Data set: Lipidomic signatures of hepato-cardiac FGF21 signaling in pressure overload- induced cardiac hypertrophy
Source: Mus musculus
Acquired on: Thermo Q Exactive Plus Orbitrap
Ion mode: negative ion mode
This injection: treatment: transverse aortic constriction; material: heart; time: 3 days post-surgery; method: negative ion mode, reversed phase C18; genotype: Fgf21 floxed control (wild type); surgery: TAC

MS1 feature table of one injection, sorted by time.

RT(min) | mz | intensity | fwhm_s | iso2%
0.42 | 202.8563 | 2.3e5 | 7 | -
0.51 | 277.8748 | 2.8e5 | 2 | 40
0.51 | 220.8323 | 1.0e5 | 3 | -
0.52 | 163.8961 | 1.6e5 | 9 | -
0.52 | 220.8867 | 1.4e5 | 12 | -
0.55 | 183.0044 | 1.5e5 | 4 | -
0.58 | 173.0807 | 2.8e5 | 8 | -
0.58 | 239.1286 | 2.1e5 | 6 | -
0.58 | 159.0649 | 1.1e5 | 8 | -
0.58 | 417.0181 | 9.8e4 | 8 | -
0.58 | 185.0808 | 7.7e4 | 9 | -
0.58 | 181.0859 | 7.2e4 | 10 | -
0.58 | 173.0443 | 7.2e4 | 12 | -
0.62 | 178.9767 | 3.2e5 | 9 | -
0.62 | 247.0221 | 2.7e5 | 8 | -
0.62 | 171.9457 | 1.9e5 | 9 | -
0.62 | 161.9343 | 1.7e5 | 6 | -
0.62 | 242.1760 | 1.5e5 | 10 | -
0.62 | 244.9638 | 1.4e5 | 7 | -
0.62 | 211.0969 | 1.3e5 | 7 | -
0.62 | 201.1124 | 1.1e5 | 8 | -
0.62 | 454.9272 | 8.8e4 | 8 | -
0.62 | 217.0134 | 8.0e4 | 11 | -
0.62 | 215.1281 | 7.1e4 | 7 | -
0.65 | 206.9719 | 3.2e5 | 11 | -
0.65 | 156.8936 | 2.1e5 | 15 | -
0.65 | 242.9056 | 2.0e5 | 13 | -
0.65 | 306.9097 | 1.8e5 | 16 | -
0.65 | 164.8943 | 1.4e5 | 15 | -
0.65 | 204.9395 | 1.3e5 | 20 | -
0.65 | 202.9388 | 1.2e5 | 18 | -
0.65 | 500.9204 | 1.1e5 | 7 | -
0.65 | 201.9399 | 1.0e5 | 16 | -
0.65 | 309.9051 | 9.4e4 | 12 | -
0.65 | 291.9471 | 8.8e4 | 6 | -
0.65 | 229.1441 | 7.4e4 | 10 | -
0.65 | 200.9391 | 7.2e4 | 14 | -
0.68 | 160.8914 | 2.3e5 | 14 | -
0.68 | 297.8785 | 2.3e5 | 12 | -
0.68 | 198.9410 | 1.2e5 | 13 | -
0.68 | 307.9013 | 8.9e4 | 6 | -
0.68 | 202.8583 | 8.0e4 | 18 | -
0.69 | 287.9039 | 2.8e5 | 24 | -
0.69 | 159.8926 | 2.0e5 | 31 | -
0.69 | 243.1600 | 8.8e4 | 5 | -
0.69 | 187.8878 | 7.8e4 | 15 | -
0.70 | 256.9063 | 2.8e5 | 8 | -
0.70 | 190.8874 | 1.1e5 | 27 | -
0.70 | 209.1539 | 9.0e4 | 4 | -
0.70 | 188.8866 | 6.6e4 | 40 | -
0.72 | 241.1807 | 1.4e5 | 7 | -
0.72 | 253.1445 | 1.3e5 | 7 | -
0.72 | 214.0503 | 8.0e4 | 5 | -
0.72 | 430.2815 | 6.7e4 | 4 | -
0.73 | 407.1566 | 3.1e5 | 5 | -
0.73 | 265.1479 | 1.2e5 | 5 | -
0.73 | 421.8851 | 1.2e5 | 21 | -
0.73 | 396.0994 | 8.9e4 | 4 | -
0.73 | 475.1316 | 8.6e4 | 3 | -
0.73 | 223.1698 | 7.2e4 | 5 | -
0.75 | 267.1968 | 2.6e5 | 5 | -
0.75 | 587.3595 | 2.1e5 | 3 | -
0.75 | 376.0989 | 1.7e5 | 4 | -
0.75 | 456.2972 | 1.7e5 | 5 | -
0.75 | 339.0547 | 1.1e5 | 5 | -
0.75 | 438.0990 | 8.4e4 | 4 | -
0.75 | 409.0965 | 7.5e4 | 4 | -
0.75 | 314.8692 | 7.4e4 | 11 | -
0.75 | 510.0794 | 6.8e4 | 4 | -
0.75 | 361.1643 | 6.7e4 | 3 | -
0.75 | 235.1337 | 6.5e4 | 5 | -
0.76 | 202.8622 | 1.2e5 | 18 | -
0.76 | 199.8637 | 1.1e5 | 14 | -
0.76 | 373.1431 | 1.0e5 | 4 | -
0.76 | 154.0623 | 9.9e4 | 4 | -
0.76 | 482.3128 | 7.0e4 | 5 | -
0.76 | 260.9048 | 6.4e4 | 17 | -
0.77 | 432.2972 | 1.1e5 | 5 | -
0.77 | 392.0943 | 1.1e5 | 4 | -
0.77 | 213.1489 | 8.1e4 | 4 | -
0.77 | 552.0765 | 6.9e4 | 5 | -
0.78 | 421.2274 | 1.1e5 | 7 | -
0.79 | 243.1964 | 2.1e5 | 6 | -
0.79 | 313.2390 | 9.6e4 | 6 | -
0.79 | 555.2734 | 7.8e4 | 6 | -
0.80 | 256.9064 | 2.5e5 | 11 | -
0.80 | 194.0814 | 2.3e5 | 4 | -
0.80 | 666.0606 | 1.7e5 | 11 | -
0.80 | 225.1855 | 1.2e5 | 6 | -
0.81 | 311.1639 | 2.2e5 | 7 | 36
0.82 | 234.8196 | 1.1e5 | 14 | -
0.82 | 300.7844 | 8.1e4 | 13 | -
0.83 | 269.2126 | 2.2e5 | 6 | -
0.83 | 200.8507 | 2.1e5 | 16 | -
0.83 | 388.1562 | 1.5e5 | 6 | -
0.83 | 249.1496 | 6.5e4 | 6 | -
0.84 | 458.3130 | 1.8e5 | 6 | -
0.84 | 447.1618 | 1.2e5 | 6 | -
0.84 | 299.7766 | 7.3e4 | 11 | -
0.85 | 251.2017 | 2.1e5 | 6 | -
0.85 | 440.3024 | 1.1e5 | 6 | -
0.85 | 157.8997 | 7.1e4 | 33 | -
0.87 | 219.8322 | 2.2e5 | 17 | -
0.87 | 239.1651 | 1.9e5 | 5 | -
0.87 | 277.8749 | 1.3e5 | 14 | -
0.87 | 197.8558 | 1.0e5 | 16 | -
0.87 | 417.8765 | 8.4e4 | 11 | -
0.87 | 216.8455 | 8.2e4 | 26 | -
0.87 | 507.2731 | 6.7e4 | 6 | -
0.89 | 283.7818 | 6.5e4 | 12 | -
0.90 | 562.3158 | 2.6e5 | 7 | -
0.90 | 229.8612 | 1.6e5 | 25 | -
0.90 | 245.0041 | 6.6e4 | 14 | -
0.91 | 401.8812 | 2.1e5 | 14 | -
0.91 | 218.9880 | 1.5e5 | 31 | -
0.91 | 324.8981 | 1.2e5 | 27 | -
0.91 | 183.8550 | 9.2e4 | 34 | -
0.92 | 233.1543 | 2.0e5 | 6 | -
0.92 | 726.3110 | 1.4e5 | 5 | -
0.92 | 761.2604 | 9.0e4 | 6 | -
0.94 | 512.2998 | 2.3e5 | 6 | -
0.94 | 227.2012 | 1.6e5 | 6 | -
0.94 | 552.3103 | 1.3e5 | 6 | -
0.94 | 230.9880 | 8.2e4 | 8 | -
0.94 | 760.2623 | 7.8e4 | 5 | -
0.95 | 640.3265 | 1.3e5 | 6 | -
0.95 | 673.2078 | 1.2e5 | 5 | -
0.95 | 416.3023 | 7.3e4 | 5 | -
0.95 | 277.0109 | 6.7e4 | 8 | -
0.97 | 152.9957 | 1.2e5 | 17 | -
0.97 | 301.9559 | 9.0e4 | 15 | -
0.97 | 305.0034 | 8.2e4 | 15 | -
0.97 | 367.0044 | 7.2e4 | 16 | -
0.97 | 204.9886 | 7.1e4 | 15 | -
0.97 | 219.0045 | 6.6e4 | 15 | -
0.98 | 241.1807 | 1.6e5 | 6 | -
0.98 | 369.0363 | 6.6e4 | 11 | -
0.98 | 190.9928 | 6.5e4 | 37 | -
0.99 | 197.0023 | 9.7e4 | 12 | -
0.99 | 301.0120 | 8.4e4 | 16 | -
0.99 | 417.0172 | 7.5e4 | 15 | -
0.99 | 672.2103 | 6.8e4 | 5 | -
1.00 | 253.2174 | 1.9e5 | 7 | -
1.00 | 340.2039 | 1.8e5 | 7 | -
1.00 | 351.0091 | 1.2e5 | 13 | -
1.00 | 556.3262 | 1.1e5 | 6 | -
1.00 | 353.0247 | 8.6e4 | 38 | -
1.00 | 497.0248 | 8.0e4 | 14 | -
1.00 | 563.0165 | 7.4e4 | 11 | -
1.01 | 413.0257 | 7.4e4 | 16 | -
1.01 | 565.0493 | 6.6e4 | 8 | -
1.01 | 435.0080 | 6.5e4 | 15 | -
1.01 | 539.0350 | 6.4e4 | 11 | -
1.03 | 650.2830 | 1.4e5 | 5 | -
1.03 | 267.1968 | 1.3e5 | 5 | -
1.03 | 442.3180 | 1.3e5 | 7 | -
1.03 | 1083.6642 | 1.1e5 | 5 | -
1.03 | 465.0183 | 8.6e4 | 18 | -
1.03 | 481.0130 | 7.2e4 | 15 | -
1.03 | 276.9918 | 7.0e4 | 13 | -
1.03 | 817.0572 | 6.9e4 | 3 | -
1.03 | 303.2334 | 6.8e4 | 7 | -
1.03 | 509.0244 | 6.7e4 | 4 | -
1.03 | 195.0065 | 6.5e4 | 14 | -
1.03 | 319.2284 | 6.5e4 | 5 | -
1.04 | 504.3104 | 3.0e5 | 7 | -
1.04 | 713.2604 | 1.7e5 | 9 | -
1.04 | 678.3104 | 1.7e5 | 8 | -
1.04 | 245.0040 | 9.1e4 | 3 | -
1.04 | 230.9883 | 7.4e4 | 11 | -
1.04 | 527.2979 | 7.1e4 | 9 | -
1.04 | 188.0919 | 6.6e4 | 10 | -
1.05 | 712.2623 | 1.3e5 | 9 | -
1.05 | 212.9974 | 1.1e5 | 13 | -
1.05 | 632.3193 | 8.3e4 | 4 | -
1.06 | 358.8485 | 6.7e4 | 19 | -
1.07 | 526.3155 | 2.9e5 | 7 | -
1.07 | 188.9971 | 1.8e5 | 76 | -
1.07 | 526.2945 | 1.6e5 | 12 | -
1.07 | 514.3204 | 1.1e5 | 8 | -
1.07 | 297.2374 | 8.4e4 | 6 | -
1.07 | 528.2737 | 6.8e4 | 6 | -
1.07 | 488.3048 | 6.4e4 | 8 | -
1.08 | 359.8462 | 1.2e5 | 19 | -
1.08 | 189.0071 | 1.2e5 | 31 | -
1.08 | 322.7982 | 8.1e4 | 21 | -
1.09 | 250.1448 | 1.0e5 | 5 | -
1.09 | 245.0041 | 6.5e4 | 7 | -
1.10 | 552.3316 | 1.1e5 | 9 | -
1.11 | 212.9102 | 2.4e5 | 29 | -
1.12 | 202.8564 | 2.7e5 | 9 | -
1.12 | 349.8172 | 8.0e4 | 12 | -
1.14 | 200.8506 | 1.5e5 | 7 | -
1.15 | 260.8990 | 8.8e4 | 7 | -
1.16 | 249.1495 | 8.2e4 | 7 | -
1.16 | 197.8558 | 7.1e4 | 10 | -
1.17 | 217.8776 | 6.8e4 | 7 | -
1.18 | 401.8812 | 2.0e5 | 9 | -
1.20 | 216.9923 | 7.1e4 | 49 | -
1.22 | 202.9929 | 1.1e5 | 10 | -
